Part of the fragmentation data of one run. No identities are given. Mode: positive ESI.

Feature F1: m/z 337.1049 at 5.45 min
<mz>113.0470</mz><i>15</i>
<mz>137.0960</mz><i>17</i>
<mz>193.1193</mz><i>15</i>
<mz>204.1040</mz><i>19</i>
<mz>217.1918</mz><i>15</i>
<mz>243.1029</mz><i>18</i>
<mz>259.1143</mz><i>22</i>
<mz>260.0062</mz><i>13</i>
<mz>301.2101</mz><i>17</i>
<mz>320.2282</mz><i>17</i>
<mz>320.2634</mz><i>20</i>
<mz>335.1473</mz><i>16</i>
<mz>335.2187</mz><i>94</i>
<mz>337.1077</mz><i>100</i>

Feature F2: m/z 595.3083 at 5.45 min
<mz>97.0650</mz><i>9</i>
<mz>135.1174</mz><i>9</i>
<mz>209.1554</mz><i>9</i>
<mz>223.0776</mz><i>14</i>
<mz>224.0808</mz><i>9</i>
<mz>235.1240</mz><i>9</i>
<mz>311.1315</mz><i>22</i>
<mz>337.2674</mz><i>9</i>
<mz>405.2867</mz><i>10</i>
<mz>407.1982</mz><i>18</i>
<mz>575.2840</mz><i>13</i>
<mz>593.3307</mz><i>29</i>
<mz>593.3943</mz><i>15</i>
<mz>595.3098</mz><i>100</i>

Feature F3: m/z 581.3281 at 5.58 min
<mz>99.0454</mz><i>7</i>
<mz>149.0591</mz><i>6</i>
<mz>169.1324</mz><i>5</i>
<mz>279.1605</mz><i>8</i>
<mz>281.1476</mz><i>5</i>
<mz>369.2292</mz><i>5</i>
<mz>393.2264</mz><i>13</i>
<mz>409.2158</mz><i>6</i>
<mz>409.2592</mz><i>7</i>
<mz>410.1517</mz><i>6</i>
<mz>494.2617</mz><i>6</i>
<mz>579.3031</mz><i>7</i>
<mz>579.3478</mz><i>28</i>
<mz>581.3292</mz><i>100</i>

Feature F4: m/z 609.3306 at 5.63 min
<mz>84.0837</mz><i>4</i>
<mz>173.1247</mz><i>5</i>
<mz>179.1166</mz><i>5</i>
<mz>212.1018</mz><i>6</i>
<mz>217.1080</mz><i>4</i>
<mz>229.1517</mz><i>5</i>
<mz>341.2172</mz><i>4</i>
<mz>351.2566</mz><i>5</i>
<mz>421.2198</mz><i>6</i>
<mz>435.3036</mz><i>4</i>
<mz>437.2204</mz><i>6</i>
<mz>438.2280</mz><i>5</i>
<mz>575.3069</mz><i>5</i>
<mz>609.3276</mz><i>100</i>

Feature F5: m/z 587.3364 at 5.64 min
<mz>167.1129</mz><i>15</i>
<mz>171.1047</mz><i>15</i>
<mz>189.1121</mz><i>25</i>
<mz>227.1284</mz><i>78</i>
<mz>275.1633</mz><i>12</i>
<mz>381.2160</mz><i>12</i>
<mz>397.2297</mz><i>27</i>
<mz>399.2406</mz><i>100</i>
<mz>401.2213</mz><i>12</i>
<mz>415.2344</mz><i>42</i>
<mz>416.2385</mz><i>16</i>
<mz>551.3263</mz><i>27</i>
<mz>569.3335</mz><i>53</i>
<mz>570.3330</mz><i>31</i>

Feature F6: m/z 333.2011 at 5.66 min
<mz>163.1420</mz><i>68</i>
<mz>188.0984</mz><i>53</i>
<mz>204.0822</mz><i>79</i>
<mz>229.0107</mz><i>68</i>
<mz>241.1549</mz><i>26</i>
<mz>252.1232</mz><i>83</i>
<mz>297.2440</mz><i>75</i>
<mz>315.1977</mz><i>86</i>
<mz>331.2113</mz><i>100</i>
<mz>331.2942</mz><i>64</i>

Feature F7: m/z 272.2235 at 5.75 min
<mz>90.0511</mz><i>29</i>
<mz>137.1256</mz><i>7</i>
<mz>183.1701</mz><i>23</i>
<mz>238.1865</mz><i>10</i>
<mz>241.1487</mz><i>14</i>
<mz>249.0185</mz><i>9</i>
<mz>255.2399</mz><i>17</i>
<mz>272.2255</mz><i>100</i>

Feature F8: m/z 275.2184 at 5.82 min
<mz>75.0462</mz><i>18</i>
<mz>97.1032</mz><i>18</i>
<mz>99.1127</mz><i>19</i>
<mz>109.0988</mz><i>16</i>
<mz>133.1064</mz><i>15</i>
<mz>170.1111</mz><i>17</i>
<mz>183.1757</mz><i>96</i>
<mz>184.1789</mz><i>5</i>
<mz>201.1896</mz><i>15</i>
<mz>229.9986</mz><i>15</i>
<mz>257.2089</mz><i>100</i>
<mz>258.2153</mz><i>31</i>
<mz>258.2556</mz><i>7</i>

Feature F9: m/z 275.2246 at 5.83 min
<mz>96.0913</mz><i>6</i>
<mz>109.1003</mz><i>33</i>
<mz>183.1746</mz><i>68</i>
<mz>214.0671</mz><i>17</i>
<mz>239.2098</mz><i>15</i>
<mz>257.1751</mz><i>15</i>
<mz>257.2136</mz><i>100</i>
<mz>258.2201</mz><i>18</i>
<mz>259.2163</mz><i>13</i>

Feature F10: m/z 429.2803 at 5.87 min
<mz>99.0473</mz><i>7</i>
<mz>111.0806</mz><i>9</i>
<mz>117.0908</mz><i>6</i>
<mz>230.9295</mz><i>7</i>
<mz>245.1462</mz><i>4</i>
<mz>261.1004</mz><i>6</i>
<mz>289.1853</mz><i>7</i>
<mz>291.1270</mz><i>5</i>
<mz>350.0592</mz><i>6</i>
<mz>353.2157</mz><i>6</i>
<mz>369.1316</mz><i>5</i>
<mz>385.2590</mz><i>5</i>
<mz>387.2525</mz><i>7</i>
<mz>429.2800</mz><i>100</i>

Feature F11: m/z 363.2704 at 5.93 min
<mz>89.0603</mz><i>5</i>
<mz>101.0574</mz><i>7</i>
<mz>123.1199</mz><i>5</i>
<mz>153.0868</mz><i>6</i>
<mz>179.1386</mz><i>6</i>
<mz>218.0453</mz><i>4</i>
<mz>227.2032</mz><i>100</i>
<mz>228.2010</mz><i>20</i>
<mz>257.2178</mz><i>11</i>
<mz>301.2388</mz><i>15</i>
<mz>308.1912</mz><i>4</i>
<mz>326.3099</mz><i>4</i>
<mz>345.2536</mz><i>7</i>
<mz>346.2611</mz><i>7</i>

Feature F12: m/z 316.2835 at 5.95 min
<mz>88.0733</mz><i>22</i>
<mz>105.0411</mz><i>6</i>
<mz>106.0847</mz><i>100</i>
<mz>107.0912</mz><i>25</i>
<mz>123.1118</mz><i>13</i>
<mz>167.0856</mz><i>13</i>
<mz>247.0944</mz><i>5</i>
<mz>255.2316</mz><i>18</i>
<mz>256.0937</mz><i>11</i>
<mz>279.2292</mz><i>18</i>
<mz>316.2802</mz><i>68</i>

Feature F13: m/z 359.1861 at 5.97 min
<mz>121.0844</mz><i>25</i>
<mz>148.9886</mz><i>100</i>
<mz>166.9975</mz><i>38</i>
<mz>207.1340</mz><i>7</i>
<mz>209.1099</mz><i>21</i>
<mz>235.1015</mz><i>29</i>
<mz>261.1868</mz><i>17</i>
<mz>269.0512</mz><i>5</i>
<mz>342.2166</mz><i>18</i>
<mz>357.2579</mz><i>44</i>
<mz>357.2899</mz><i>33</i>
<mz>359.1911</mz><i>94</i>

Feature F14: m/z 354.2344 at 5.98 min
<mz>91.0500</mz><i>66</i>
<mz>91.9241</mz><i>46</i>
<mz>113.0804</mz><i>51</i>
<mz>125.0616</mz><i>57</i>
<mz>155.1148</mz><i>53</i>
<mz>193.2036</mz><i>66</i>
<mz>207.0966</mz><i>45</i>
<mz>227.0870</mz><i>46</i>
<mz>245.2383</mz><i>65</i>
<mz>267.1667</mz><i>41</i>
<mz>313.3069</mz><i>87</i>
<mz>331.3144</mz><i>100</i>
<mz>332.3027</mz><i>45</i>
<mz>349.3300</mz><i>78</i>

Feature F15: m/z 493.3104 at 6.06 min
<mz>147.1167</mz><i>9</i>
<mz>165.1289</mz><i>5</i>
<mz>167.1486</mz><i>11</i>
<mz>175.0979</mz><i>5</i>
<mz>183.1432</mz><i>5</i>
<mz>184.0769</mz><i>5</i>
<mz>206.1299</mz><i>6</i>
<mz>209.1571</mz><i>9</i>
<mz>327.0976</mz><i>5</i>
<mz>378.2660</mz><i>5</i>
<mz>419.1811</mz><i>5</i>
<mz>437.1885</mz><i>5</i>
<mz>459.2787</mz><i>5</i>
<mz>493.3172</mz><i>100</i>

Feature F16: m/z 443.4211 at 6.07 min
<mz>89.0583</mz><i>6</i>
<mz>131.0294</mz><i>4</i>
<mz>135.1145</mz><i>6</i>
<mz>179.1143</mz><i>5</i>
<mz>195.1207</mz><i>5</i>
<mz>233.0941</mz><i>6</i>
<mz>252.0716</mz><i>4</i>
<mz>324.3274</mz><i>100</i>
<mz>325.3423</mz><i>11</i>
<mz>363.3117</mz><i>24</i>
<mz>382.1705</mz><i>4</i>
<mz>427.3073</mz><i>4</i>
<mz>443.4243</mz><i>54</i>

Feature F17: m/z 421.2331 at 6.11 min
<mz>149.1303</mz><i>3</i>
<mz>171.0983</mz><i>3</i>
<mz>181.1163</mz><i>3</i>
<mz>203.0502</mz><i>3</i>
<mz>221.0559</mz><i>5</i>
<mz>235.1390</mz><i>4</i>
<mz>251.2006</mz><i>3</i>
<mz>295.2299</mz><i>3</i>
<mz>315.1656</mz><i>3</i>
<mz>321.1485</mz><i>17</i>
<mz>326.9995</mz><i>3</i>
<mz>353.0223</mz><i>3</i>
<mz>407.3382</mz><i>4</i>
<mz>421.2362</mz><i>100</i>

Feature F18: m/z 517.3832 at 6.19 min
<mz>107.0871</mz><i>9</i>
<mz>111.0415</mz><i>8</i>
<mz>161.1309</mz><i>9</i>
<mz>183.1367</mz><i>10</i>
<mz>193.1552</mz><i>7</i>
<mz>229.1431</mz><i>9</i>
<mz>235.1421</mz><i>7</i>
<mz>237.1349</mz><i>10</i>
<mz>323.1234</mz><i>8</i>
<mz>348.3307</mz><i>10</i>
<mz>439.2452</mz><i>8</i>
<mz>515.2604</mz><i>9</i>
<mz>515.3599</mz><i>41</i>
<mz>517.3896</mz><i>100</i>

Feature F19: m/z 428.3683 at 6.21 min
<mz>107.0887</mz><i>4</i>
<mz>125.0915</mz><i>3</i>
<mz>181.0660</mz><i>3</i>
<mz>210.0868</mz><i>3</i>
<mz>228.1069</mz><i>3</i>
<mz>237.1444</mz><i>3</i>
<mz>309.2790</mz><i>67</i>
<mz>310.2853</mz><i>16</i>
<mz>426.8612</mz><i>4</i>
<mz>428.3730</mz><i>100</i>

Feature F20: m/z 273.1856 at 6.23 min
<mz>97.0998</mz><i>10</i>
<mz>233.0735</mz><i>11</i>
<mz>240.1584</mz><i>13</i>
<mz>254.2451</mz><i>9</i>
<mz>255.1711</mz><i>34</i>
<mz>256.1736</mz><i>15</i>
<mz>269.0482</mz><i>3</i>
<mz>273.1872</mz><i>100</i>

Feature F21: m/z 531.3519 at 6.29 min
<mz>177.1351</mz><i>4</i>
<mz>219.1659</mz><i>3</i>
<mz>227.1325</mz><i>15</i>
<mz>231.1217</mz><i>3</i>
<mz>298.2436</mz><i>3</i>
<mz>343.2535</mz><i>5</i>
<mz>371.2566</mz><i>6</i>
<mz>387.2461</mz><i>4</i>
<mz>415.2756</mz><i>9</i>
<mz>423.3369</mz><i>3</i>
<mz>485.3367</mz><i>3</i>
<mz>513.3383</mz><i>5</i>
<mz>529.3442</mz><i>9</i>
<mz>531.3541</mz><i>100</i>

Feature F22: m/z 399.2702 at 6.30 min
<mz>159.1283</mz><i>9</i>
<mz>211.0680</mz><i>6</i>
<mz>247.0603</mz><i>6</i>
<mz>296.2888</mz><i>7</i>
<mz>299.1717</mz><i>7</i>
<mz>309.2761</mz><i>27</i>
<mz>311.3089</mz><i>6</i>
<mz>339.1768</mz><i>4</i>
<mz>339.9774</mz><i>8</i>
<mz>340.2000</mz><i>8</i>
<mz>341.1786</mz><i>6</i>
<mz>352.2608</mz><i>6</i>
<mz>382.1954</mz><i>4</i>
<mz>399.2718</mz><i>100</i>

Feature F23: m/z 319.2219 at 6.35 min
<mz>255.1573</mz><i>13</i>
<mz>319.2244</mz><i>100</i>

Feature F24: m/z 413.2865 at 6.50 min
<mz>89.0576</mz><i>12</i>
<mz>107.0822</mz><i>10</i>
<mz>125.0915</mz><i>9</i>
<mz>151.0958</mz><i>9</i>
<mz>177.1157</mz><i>15</i>
<mz>249.1163</mz><i>12</i>
<mz>254.1824</mz><i>8</i>
<mz>257.2480</mz><i>11</i>
<mz>289.1920</mz><i>12</i>
<mz>297.0939</mz><i>10</i>
<mz>309.7075</mz><i>8</i>
<mz>397.2944</mz><i>19</i>
<mz>411.3055</mz><i>11</i>
<mz>413.2853</mz><i>100</i>

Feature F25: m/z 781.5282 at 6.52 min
<mz>177.1185</mz><i>3</i>
<mz>194.0270</mz><i>2</i>
<mz>283.2637</mz><i>3</i>
<mz>289.1688</mz><i>2</i>
<mz>397.1324</mz><i>3</i>
<mz>434.2558</mz><i>2</i>
<mz>457.2888</mz><i>2</i>
<mz>745.4445</mz><i>2</i>
<mz>778.4460</mz><i>2</i>
<mz>778.5759</mz><i>3</i>
<mz>779.3914</mz><i>4</i>
<mz>779.4622</mz><i>5</i>
<mz>779.5247</mz><i>2</i>
<mz>781.5273</mz><i>100</i>

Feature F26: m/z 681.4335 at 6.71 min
<mz>118.0841</mz><i>6</i>
<mz>122.0581</mz><i>5</i>
<mz>133.0871</mz><i>7</i>
<mz>134.0887</mz><i>6</i>
<mz>184.0716</mz><i>9</i>
<mz>229.1499</mz><i>7</i>
<mz>283.2650</mz><i>8</i>
<mz>321.2314</mz><i>5</i>
<mz>342.2467</mz><i>6</i>
<mz>369.2273</mz><i>5</i>
<mz>409.1884</mz><i>6</i>
<mz>456.3416</mz><i>6</i>
<mz>663.4225</mz><i>7</i>
<mz>681.4344</mz><i>100</i>

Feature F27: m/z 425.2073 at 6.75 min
<mz>91.0514</mz><i>31</i>
<mz>151.0975</mz><i>80</i>
<mz>169.0484</mz><i>27</i>
<mz>177.1654</mz><i>22</i>
<mz>205.1272</mz><i>28</i>
<mz>209.1340</mz><i>32</i>
<mz>227.1294</mz><i>24</i>
<mz>281.1354</mz><i>26</i>
<mz>324.3436</mz><i>25</i>
<mz>334.6846</mz><i>31</i>
<mz>347.3200</mz><i>100</i>
<mz>361.2512</mz><i>25</i>
<mz>365.2047</mz><i>34</i>
<mz>370.1636</mz><i>20</i>

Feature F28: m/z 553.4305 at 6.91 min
<mz>89.0630</mz><i>35</i>
<mz>133.0834</mz><i>20</i>
<mz>135.0970</mz><i>18</i>
<mz>177.1129</mz><i>55</i>
<mz>255.2318</mz><i>42</i>
<mz>271.2638</mz><i>38</i>
<mz>279.1680</mz><i>15</i>
<mz>283.1949</mz><i>16</i>
<mz>327.1074</mz><i>16</i>
<mz>363.7416</mz><i>14</i>
<mz>371.2206</mz><i>14</i>
<mz>435.2737</mz><i>15</i>
<mz>551.3517</mz><i>29</i>
<mz>553.4244</mz><i>100</i>

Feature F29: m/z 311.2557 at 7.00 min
<mz>119.0814</mz><i>2</i>
<mz>141.0927</mz><i>2</i>
<mz>281.0857</mz><i>1</i>
<mz>302.8937</mz><i>1</i>
<mz>309.2332</mz><i>1</i>
<mz>311.2547</mz><i>100</i>

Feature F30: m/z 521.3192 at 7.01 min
<mz>133.0872</mz><i>13</i>
<mz>181.1197</mz><i>16</i>
<mz>185.1126</mz><i>18</i>
<mz>191.0138</mz><i>12</i>
<mz>191.1504</mz><i>14</i>
<mz>255.1236</mz><i>12</i>
<mz>265.0805</mz><i>14</i>
<mz>283.2727</mz><i>12</i>
<mz>321.1441</mz><i>13</i>
<mz>371.2524</mz><i>12</i>
<mz>399.2724</mz><i>12</i>
<mz>409.1988</mz><i>53</i>
<mz>410.1961</mz><i>17</i>
<mz>521.3195</mz><i>100</i>

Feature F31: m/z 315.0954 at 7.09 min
<mz>227.0327</mz><i>5</i>
<mz>256.1293</mz><i>5</i>
<mz>257.2495</mz><i>9</i>
<mz>265.0165</mz><i>6</i>
<mz>266.9975</mz><i>18</i>
<mz>268.0041</mz><i>6</i>
<mz>283.0320</mz><i>7</i>
<mz>284.0298</mz><i>12</i>
<mz>286.0266</mz><i>5</i>
<mz>299.0682</mz><i>41</i>
<mz>300.0644</mz><i>25</i>
<mz>301.0559</mz><i>22</i>
<mz>313.2744</mz><i>100</i>
<mz>313.3630</mz><i>11</i>

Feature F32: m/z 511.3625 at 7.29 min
<mz>109.1008</mz><i>3</i>
<mz>118.0947</mz><i>4</i>
<mz>123.0411</mz><i>4</i>
<mz>133.0883</mz><i>4</i>
<mz>165.0921</mz><i>3</i>
<mz>166.0928</mz><i>4</i>
<mz>177.1160</mz><i>4</i>
<mz>194.1182</mz><i>3</i>
<mz>255.2691</mz><i>3</i>
<mz>274.2359</mz><i>5</i>
<mz>301.1797</mz><i>3</i>
<mz>459.1806</mz><i>3</i>
<mz>491.3831</mz><i>5</i>
<mz>511.3608</mz><i>100</i>

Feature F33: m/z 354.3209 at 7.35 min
<mz>85.0980</mz><i>6</i>
<mz>99.0600</mz><i>11</i>
<mz>125.1283</mz><i>8</i>
<mz>127.0948</mz><i>8</i>
<mz>131.0892</mz><i>8</i>
<mz>147.0937</mz><i>6</i>
<mz>220.0700</mz><i>9</i>
<mz>261.2217</mz><i>8</i>
<mz>313.2947</mz><i>19</i>
<mz>331.3046</mz><i>100</i>
<mz>332.3009</mz><i>23</i>
<mz>336.3154</mz><i>9</i>
<mz>349.3128</mz><i>24</i>
<mz>354.3185</mz><i>67</i>

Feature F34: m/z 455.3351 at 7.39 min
<mz>90.0641</mz><i>15</i>
<mz>111.0812</mz><i>6</i>
<mz>171.0158</mz><i>9</i>
<mz>173.1366</mz><i>10</i>
<mz>175.1486</mz><i>13</i>
<mz>181.1508</mz><i>12</i>
<mz>197.0822</mz><i>18</i>
<mz>243.1359</mz><i>10</i>
<mz>245.1431</mz><i>8</i>
<mz>341.1964</mz><i>7</i>
<mz>371.7488</mz><i>6</i>
<mz>436.3228</mz><i>10</i>
<mz>453.3012</mz><i>12</i>
<mz>455.3386</mz><i>100</i>

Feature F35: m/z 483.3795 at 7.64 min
<mz>111.0781</mz><i>5</i>
<mz>141.1271</mz><i>4</i>
<mz>143.0754</mz><i>5</i>
<mz>175.1323</mz><i>4</i>
<mz>189.1142</mz><i>8</i>
<mz>190.1046</mz><i>4</i>
<mz>227.1262</mz><i>4</i>
<mz>311.2953</mz><i>4</i>
<mz>314.3131</mz><i>4</i>
<mz>340.2104</mz><i>5</i>
<mz>351.1378</mz><i>6</i>
<mz>463.4025</mz><i>5</i>
<mz>481.3579</mz><i>39</i>
<mz>483.3781</mz><i>100</i>

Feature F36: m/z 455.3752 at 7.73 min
<mz>125.0945</mz><i>9</i>
<mz>151.1140</mz><i>8</i>
<mz>183.1224</mz><i>10</i>
<mz>216.0319</mz><i>12</i>
<mz>246.0830</mz><i>11</i>
<mz>264.1947</mz><i>13</i>
<mz>273.2660</mz><i>8</i>
<mz>295.2467</mz><i>12</i>
<mz>395.2834</mz><i>10</i>
<mz>417.2210</mz><i>10</i>
<mz>440.3760</mz><i>11</i>
<mz>453.2235</mz><i>15</i>
<mz>453.3705</mz><i>16</i>
<mz>455.3751</mz><i>100</i>

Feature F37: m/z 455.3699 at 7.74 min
<mz>97.0984</mz><i>11</i>
<mz>125.0994</mz><i>20</i>
<mz>188.1001</mz><i>12</i>
<mz>218.9599</mz><i>8</i>
<mz>251.0504</mz><i>9</i>
<mz>261.2213</mz><i>8</i>
<mz>327.0828</mz><i>9</i>
<mz>329.2070</mz><i>10</i>
<mz>369.1248</mz><i>10</i>
<mz>397.3305</mz><i>10</i>
<mz>411.1634</mz><i>14</i>
<mz>453.2500</mz><i>9</i>
<mz>453.3672</mz><i>16</i>
<mz>455.3731</mz><i>100</i>

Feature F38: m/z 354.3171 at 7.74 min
<mz>97.1027</mz><i>9</i>
<mz>113.0768</mz><i>17</i>
<mz>117.0764</mz><i>8</i>
<mz>131.0844</mz><i>15</i>
<mz>165.1013</mz><i>9</i>
<mz>167.1329</mz><i>13</i>
<mz>191.1448</mz><i>8</i>
<mz>289.2641</mz><i>9</i>
<mz>290.2606</mz><i>13</i>
<mz>313.2957</mz><i>23</i>
<mz>331.3008</mz><i>88</i>
<mz>332.2985</mz><i>14</i>
<mz>349.3149</mz><i>19</i>
<mz>354.3178</mz><i>100</i>

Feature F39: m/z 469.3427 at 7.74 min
<mz>111.0826</mz><i>9</i>
<mz>122.1067</mz><i>6</i>
<mz>161.1307</mz><i>6</i>
<mz>191.1768</mz><i>8</i>
<mz>219.1336</mz><i>8</i>
<mz>229.1060</mz><i>6</i>
<mz>332.3081</mz><i>6</i>
<mz>335.1460</mz><i>7</i>
<mz>357.1104</mz><i>6</i>
<mz>413.1667</mz><i>6</i>
<mz>449.3836</mz><i>9</i>
<mz>452.4088</mz><i>8</i>
<mz>467.2061</mz><i>8</i>
<mz>469.3467</mz><i>100</i>

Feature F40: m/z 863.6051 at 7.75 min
<mz>95.0879</mz><i>3</i>
<mz>126.0958</mz><i>3</i>
<mz>174.0988</mz><i>4</i>
<mz>200.1452</mz><i>4</i>
<mz>219.1050</mz><i>3</i>
<mz>236.1352</mz><i>3</i>
<mz>343.3073</mz><i>3</i>
<mz>459.2930</mz><i>3</i>
<mz>463.2825</mz><i>3</i>
<mz>859.6389</mz><i>3</i>
<mz>859.6812</mz><i>4</i>
<mz>861.5311</mz><i>3</i>
<mz>861.6714</mz><i>5</i>
<mz>863.6057</mz><i>100</i>

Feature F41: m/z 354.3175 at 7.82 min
<mz>101.0428</mz><i>8</i>
<mz>111.0611</mz><i>8</i>
<mz>113.0248</mz><i>7</i>
<mz>127.0910</mz><i>12</i>
<mz>143.0904</mz><i>8</i>
<mz>162.0972</mz><i>8</i>
<mz>225.1301</mz><i>8</i>
<mz>297.2548</mz><i>11</i>
<mz>311.2521</mz><i>9</i>
<mz>313.2990</mz><i>13</i>
<mz>331.3017</mz><i>97</i>
<mz>332.3112</mz><i>33</i>
<mz>349.3058</mz><i>10</i>
<mz>354.3200</mz><i>100</i>

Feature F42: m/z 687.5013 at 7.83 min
<mz>171.1001</mz><i>2</i>
<mz>236.1407</mz><i>2</i>
<mz>277.1754</mz><i>2</i>
<mz>314.1588</mz><i>2</i>
<mz>333.1657</mz><i>2</i>
<mz>335.2290</mz><i>3</i>
<mz>357.0981</mz><i>2</i>
<mz>425.3763</mz><i>2</i>
<mz>503.3701</mz><i>2</i>
<mz>600.3876</mz><i>2</i>
<mz>684.4452</mz><i>2</i>
<mz>684.4791</mz><i>2</i>
<mz>685.4865</mz><i>3</i>
<mz>687.5018</mz><i>100</i>

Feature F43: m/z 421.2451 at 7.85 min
<mz>95.0499</mz><i>8</i>
<mz>137.1306</mz><i>9</i>
<mz>151.0934</mz><i>7</i>
<mz>171.1361</mz><i>8</i>
<mz>195.1297</mz><i>9</i>
<mz>196.9982</mz><i>15</i>
<mz>295.2384</mz><i>8</i>
<mz>309.1273</mz><i>32</i>
<mz>310.2204</mz><i>8</i>
<mz>319.1860</mz><i>11</i>
<mz>361.3968</mz><i>7</i>
<mz>377.1901</mz><i>8</i>
<mz>419.3616</mz><i>16</i>
<mz>421.2477</mz><i>100</i>

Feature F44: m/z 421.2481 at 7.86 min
<mz>121.0980</mz><i>7</i>
<mz>177.1156</mz><i>6</i>
<mz>195.1248</mz><i>14</i>
<mz>196.9971</mz><i>44</i>
<mz>225.2500</mz><i>6</i>
<mz>233.1397</mz><i>6</i>
<mz>279.0917</mz><i>6</i>
<mz>304.0771</mz><i>5</i>
<mz>309.1243</mz><i>30</i>
<mz>310.1317</mz><i>11</i>
<mz>312.1790</mz><i>5</i>
<mz>405.3219</mz><i>5</i>
<mz>419.3860</mz><i>8</i>
<mz>421.2506</mz><i>100</i>

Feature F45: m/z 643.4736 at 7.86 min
<mz>121.1046</mz><i>3</i>
<mz>153.1241</mz><i>3</i>
<mz>175.0937</mz><i>2</i>
<mz>227.1246</mz><i>3</i>
<mz>317.1760</mz><i>3</i>
<mz>387.1983</mz><i>3</i>
<mz>407.3387</mz><i>3</i>
<mz>415.9775</mz><i>2</i>
<mz>433.3354</mz><i>2</i>
<mz>483.3685</mz><i>3</i>
<mz>569.4233</mz><i>2</i>
<mz>606.4688</mz><i>2</i>
<mz>640.5071</mz><i>4</i>
<mz>643.4773</mz><i>100</i>

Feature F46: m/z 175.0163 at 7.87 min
<mz>134.9608</mz><i>16</i>
<mz>175.0152</mz><i>100</i>

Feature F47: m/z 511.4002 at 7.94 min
<mz>133.0844</mz><i>4</i>
<mz>150.0347</mz><i>5</i>
<mz>173.1559</mz><i>4</i>
<mz>175.1490</mz><i>5</i>
<mz>191.1799</mz><i>5</i>
<mz>203.1777</mz><i>9</i>
<mz>204.1772</mz><i>3</i>
<mz>217.1999</mz><i>3</i>
<mz>221.0315</mz><i>4</i>
<mz>244.2117</mz><i>3</i>
<mz>361.2358</mz><i>3</i>
<mz>421.2363</mz><i>3</i>
<mz>451.3646</mz><i>6</i>
<mz>511.3947</mz><i>100</i>

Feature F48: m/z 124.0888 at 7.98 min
<mz>123.0882</mz><i>8</i>
<mz>124.0362</mz><i>12</i>
<mz>124.0872</mz><i>100</i>
<mz>124.2621</mz><i>1</i>

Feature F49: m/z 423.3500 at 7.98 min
<mz>101.0474</mz><i>7</i>
<mz>107.0880</mz><i>6</i>
<mz>109.0995</mz><i>6</i>
<mz>127.0747</mz><i>9</i>
<mz>140.1089</mz><i>11</i>
<mz>159.1187</mz><i>9</i>
<mz>181.0964</mz><i>6</i>
<mz>218.1950</mz><i>5</i>
<mz>244.2191</mz><i>6</i>
<mz>323.2378</mz><i>6</i>
<mz>342.2666</mz><i>6</i>
<mz>407.3633</mz><i>10</i>
<mz>421.3396</mz><i>6</i>
<mz>423.3479</mz><i>100</i>

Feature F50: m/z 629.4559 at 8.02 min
<mz>89.0619</mz><i>66</i>
<mz>111.1139</mz><i>42</i>
<mz>117.0891</mz><i>43</i>
<mz>133.0873</mz><i>63</i>
<mz>177.1117</mz><i>100</i>
<mz>223.0660</mz><i>47</i>
<mz>227.1276</mz><i>30</i>
<mz>341.3424</mz><i>43</i>
<mz>355.2092</mz><i>56</i>
<mz>356.2116</mz><i>44</i>
<mz>371.0991</mz><i>41</i>
<mz>373.2231</mz><i>41</i>
<mz>611.4546</mz><i>69</i>
<mz>612.4559</mz><i>29</i>

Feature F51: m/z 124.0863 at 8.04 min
<mz>123.0804</mz><i>2</i>
<mz>124.0395</mz><i>14</i>
<mz>124.0871</mz><i>100</i>
<mz>124.1329</mz><i>1</i>

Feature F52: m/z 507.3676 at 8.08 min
<mz>163.1037</mz><i>6</i>
<mz>195.0994</mz><i>3</i>
<mz>207.1044</mz><i>6</i>
<mz>227.1444</mz><i>6</i>
<mz>249.1891</mz><i>4</i>
<mz>251.1260</mz><i>17</i>
<mz>311.2946</mz><i>5</i>
<mz>360.1129</mz><i>3</i>
<mz>360.1653</mz><i>4</i>
<mz>455.2368</mz><i>4</i>
<mz>489.3969</mz><i>4</i>
<mz>491.4466</mz><i>6</i>
<mz>502.3679</mz><i>3</i>
<mz>507.3681</mz><i>100</i>

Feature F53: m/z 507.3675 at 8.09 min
<mz>89.0548</mz><i>3</i>
<mz>133.0872</mz><i>3</i>
<mz>150.0975</mz><i>2</i>
<mz>177.1243</mz><i>4</i>
<mz>195.1002</mz><i>8</i>
<mz>211.1350</mz><i>2</i>
<mz>226.1642</mz><i>5</i>
<mz>229.1439</mz><i>4</i>
<mz>251.1251</mz><i>11</i>
<mz>267.1629</mz><i>3</i>
<mz>327.1950</mz><i>3</i>
<mz>403.3242</mz><i>3</i>
<mz>451.1891</mz><i>3</i>
<mz>507.3661</mz><i>100</i>

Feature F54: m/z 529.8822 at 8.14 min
<mz>89.0598</mz><i>53</i>
<mz>115.1103</mz><i>52</i>
<mz>117.0893</mz><i>49</i>
<mz>133.0860</mz><i>100</i>
<mz>166.0906</mz><i>28</i>
<mz>173.1581</mz><i>48</i>
<mz>175.1326</mz><i>63</i>
<mz>177.1130</mz><i>80</i>
<mz>333.1895</mz><i>43</i>
<mz>341.3380</mz><i>29</i>
<mz>385.3694</mz><i>44</i>
<mz>419.2293</mz><i>27</i>
<mz>525.2954</mz><i>34</i>
<mz>529.8866</mz><i>39</i>

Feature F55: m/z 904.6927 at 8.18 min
<mz>89.0577</mz><i>7</i>
<mz>127.1570</mz><i>4</i>
<mz>133.0867</mz><i>19</i>
<mz>175.0924</mz><i>4</i>
<mz>177.1116</mz><i>16</i>
<mz>221.1411</mz><i>7</i>
<mz>231.1680</mz><i>3</i>
<mz>283.1801</mz><i>6</i>
<mz>341.3442</mz><i>5</i>
<mz>517.3871</mz><i>4</i>
<mz>745.5485</mz><i>3</i>
<mz>887.6721</mz><i>3</i>
<mz>888.6654</mz><i>5</i>
<mz>904.6882</mz><i>100</i>

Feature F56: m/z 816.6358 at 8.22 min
<mz>95.0496</mz><i>10</i>
<mz>133.0877</mz><i>32</i>
<mz>166.0943</mz><i>8</i>
<mz>175.0970</mz><i>9</i>
<mz>177.1124</mz><i>36</i>
<mz>184.0773</mz><i>10</i>
<mz>233.1764</mz><i>9</i>
<mz>241.1087</mz><i>8</i>
<mz>297.3137</mz><i>12</i>
<mz>429.2408</mz><i>94</i>
<mz>430.2365</mz><i>18</i>
<mz>799.6315</mz><i>11</i>
<mz>800.6121</mz><i>9</i>
<mz>816.6367</mz><i>100</i>

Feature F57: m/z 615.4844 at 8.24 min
<mz>97.1033</mz><i>40</i>
<mz>107.0902</mz><i>14</i>
<mz>144.1098</mz><i>16</i>
<mz>217.1414</mz><i>31</i>
<mz>226.9506</mz><i>15</i>
<mz>239.2413</mz><i>22</i>
<mz>313.2780</mz><i>55</i>
<mz>314.2729</mz><i>18</i>
<mz>359.2376</mz><i>59</i>
<mz>360.2490</mz><i>16</i>
<mz>455.3690</mz><i>67</i>
<mz>456.3742</mz><i>17</i>
<mz>597.4663</mz><i>100</i>
<mz>598.4855</mz><i>21</i>

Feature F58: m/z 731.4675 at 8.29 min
<mz>87.0473</mz><i>4</i>
<mz>133.0828</mz><i>5</i>
<mz>164.1118</mz><i>4</i>
<mz>177.1159</mz><i>5</i>
<mz>227.1315</mz><i>4</i>
<mz>234.1845</mz><i>4</i>
<mz>249.1084</mz><i>25</i>
<mz>475.2235</mz><i>6</i>
<mz>505.3553</mz><i>7</i>
<mz>543.3604</mz><i>11</i>
<mz>728.5847</mz><i>12</i>
<mz>729.5244</mz><i>17</i>
<mz>729.5896</mz><i>11</i>
<mz>731.4722</mz><i>100</i>

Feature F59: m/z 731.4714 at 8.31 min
<mz>127.0704</mz><i>4</i>
<mz>201.1553</mz><i>4</i>
<mz>227.1193</mz><i>4</i>
<mz>243.1222</mz><i>5</i>
<mz>249.1109</mz><i>28</i>
<mz>277.1970</mz><i>4</i>
<mz>345.1266</mz><i>4</i>
<mz>534.8414</mz><i>5</i>
<mz>543.3657</mz><i>4</i>
<mz>713.5446</mz><i>5</i>
<mz>728.5934</mz><i>13</i>
<mz>729.5121</mz><i>15</i>
<mz>729.5771</mz><i>4</i>
<mz>731.4720</mz><i>100</i>

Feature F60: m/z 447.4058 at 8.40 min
<mz>89.0580</mz><i>13</i>
<mz>90.0613</mz><i>13</i>
<mz>111.0819</mz><i>10</i>
<mz>133.0867</mz><i>10</i>
<mz>151.0910</mz><i>9</i>
<mz>155.1756</mz><i>11</i>
<mz>181.1974</mz><i>9</i>
<mz>195.1205</mz><i>51</i>
<mz>196.1273</mz><i>9</i>
<mz>297.3009</mz><i>13</i>
<mz>330.1731</mz><i>12</i>
<mz>373.2347</mz><i>14</i>
<mz>445.2826</mz><i>10</i>
<mz>447.4091</mz><i>100</i>

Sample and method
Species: Homo sapiens
Instrument: maXis
Study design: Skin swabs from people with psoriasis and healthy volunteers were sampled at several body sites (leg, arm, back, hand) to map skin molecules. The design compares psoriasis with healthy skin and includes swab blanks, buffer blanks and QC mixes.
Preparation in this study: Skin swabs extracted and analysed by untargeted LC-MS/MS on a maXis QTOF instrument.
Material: skin swab
Clinical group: psoriasis
Study: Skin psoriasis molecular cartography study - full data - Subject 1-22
